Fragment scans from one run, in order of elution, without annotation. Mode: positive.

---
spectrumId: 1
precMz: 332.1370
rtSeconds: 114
masses: [75.0698, 104.9986, 149.0329, 150.0339, 150.0545, 150.0783, 164.9090, 182.1159, 187.0836, 208.0753, 227.1729, 244.1082, 253.1171, 278.0479, 278.1938, 278.9769, 286.9494, 305.1729]
heights: [9, 34, 100, 28, 5, 6, 9, 12, 11, 8, 6, 8, 6, 6, 6, 7, 9, 7]

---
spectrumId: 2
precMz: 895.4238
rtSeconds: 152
masses: [127.0574, 155.0544, 380.1809, 437.7233, 438.2235, 440.1733, 516.8159, 541.2697, 565.2667, 634.2866, 635.2682, 652.3082, 720.3984, 741.3409, 821.6161, 875.4893, 878.3857, 895.4253]
heights: [13, 9, 11, 10, 14, 11, 10, 9, 13, 10, 15, 30, 17, 10, 11, 9, 10, 100]

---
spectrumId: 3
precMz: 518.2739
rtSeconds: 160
masses: [101.0353, 126.0198, 127.0540, 129.0711, 168.0955, 169.0713, 185.0690, 191.0530, 215.1172, 217.0984, 218.1429, 220.0970, 244.0803, 287.1279, 304.1373, 373.1945, 420.2059, 482.2669]
heights: [24, 22, 30, 37, 21, 21, 33, 23, 26, 100, 21, 20, 20, 38, 30, 21, 21, 21]

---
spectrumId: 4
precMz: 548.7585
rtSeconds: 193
masses: [86.0562, 110.0396, 136.0452, 173.0697, 216.0719, 230.1343, 235.0974, 272.1590, 285.1197, 336.1436, 348.1881, 367.1842, 381.1769, 381.6786, 396.1528, 414.1667, 462.7136, 527.2560]
heights: [23, 73, 30, 100, 19, 16, 19, 19, 20, 44, 20, 64, 40, 35, 19, 21, 25, 44]

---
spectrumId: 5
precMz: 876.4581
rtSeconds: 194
masses: [110.0405, 182.0555, 227.0502, 364.2133, 398.8457, 438.2250, 439.3275, 452.0098, 517.2685, 529.2635, 531.2282, 535.2874, 559.7240, 632.3386, 633.3464, 699.8513, 729.3865, 876.4592]
heights: [22, 16, 16, 17, 17, 23, 16, 15, 17, 16, 17, 22, 19, 67, 22, 15, 30, 100]

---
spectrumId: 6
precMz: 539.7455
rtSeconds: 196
masses: [102.0432, 110.0368, 120.0503, 159.0660, 183.1257, 188.0472, 189.0518, 205.0765, 215.1156, 228.1506, 240.1233, 274.1729, 315.1509, 318.1672, 328.2104, 345.1490, 383.6713, 474.2185]
heights: [23, 26, 40, 28, 61, 100, 63, 42, 31, 32, 25, 25, 24, 29, 38, 29, 23, 27]

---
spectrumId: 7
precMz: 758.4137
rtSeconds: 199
masses: [136.0394, 169.1074, 187.0840, 188.0878, 213.1533, 215.1230, 279.1192, 280.1144, 288.1412, 289.1420, 366.1315, 372.0854, 409.9026, 508.7447, 538.0214, 605.2657, 605.8332, 756.4292]
heights: [16, 14, 100, 23, 16, 14, 47, 16, 40, 14, 14, 17, 16, 17, 14, 13, 14, 15]

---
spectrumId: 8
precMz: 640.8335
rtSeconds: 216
masses: [86.0608, 141.0740, 185.0361, 187.0891, 263.1223, 264.1283, 265.0700, 265.1174, 323.1540, 361.1391, 365.6717, 373.1776, 411.2604, 412.2003, 442.1069, 483.2325, 484.3256, 493.7465]
heights: [18, 14, 14, 21, 100, 29, 16, 14, 17, 16, 13, 12, 14, 13, 13, 13, 13, 15]

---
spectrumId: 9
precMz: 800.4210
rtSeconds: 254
masses: [229.1352, 230.1392, 342.2257, 373.1373, 375.1413, 458.2294, 459.2349, 486.2325, 487.2496, 508.2058, 555.2772, 640.3641, 650.3465, 651.3431, 668.3480, 682.3547, 683.3542, 751.4014]
heights: [100, 24, 5, 12, 4, 15, 8, 18, 8, 4, 4, 6, 7, 7, 7, 13, 6, 6]

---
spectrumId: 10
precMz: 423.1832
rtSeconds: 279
masses: [129.9724, 134.9773, 152.9705, 161.1039, 172.0151, 173.0160, 176.0920, 190.0280, 191.0397, 191.9253, 197.0659, 256.9462, 311.7898, 321.1155, 331.1642, 348.0975, 349.1069, 350.1136]
heights: [15, 14, 12, 14, 52, 22, 12, 100, 15, 12, 12, 15, 13, 17, 12, 13, 19, 15]

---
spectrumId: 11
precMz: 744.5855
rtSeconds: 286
masses: [84.0423, 104.0721, 129.0378, 184.0503, 202.0652, 213.1012, 214.8549, 260.1203, 286.1619, 296.1347, 328.1141, 338.1503, 359.0415, 408.8208, 431.1736, 457.9759, 512.7479, 677.9945]
heights: [13, 12, 17, 100, 12, 12, 14, 15, 13, 12, 13, 13, 15, 11, 11, 13, 13, 12]

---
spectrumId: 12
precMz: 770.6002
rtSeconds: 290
masses: [86.0616, 101.9669, 120.0517, 129.0715, 173.0733, 184.0497, 189.0657, 189.1010, 196.0677, 197.1019, 256.8056, 274.0871, 362.1556, 455.2694, 470.8143, 601.3201, 650.4673, 770.6066]
heights: [12, 11, 10, 9, 12, 100, 10, 10, 11, 9, 18, 11, 9, 9, 10, 9, 10, 19]

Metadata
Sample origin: Homo sapiens
Instrument: maXis
Preparation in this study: Sputum thawed, extracted with ethyl acetate/methanol or ethanol, diluted in methanol with ampicillin standard; UPLC Kinetex C18 column, 0.1% formic acid water/acetonitrile gradient, Bruker maXis impact qTOF.
Sample: material: sputum; method: C18 reversed-phase, positive ESI, maXis qTOF
Title: Cross Sectional CF Sputum Samples
Repository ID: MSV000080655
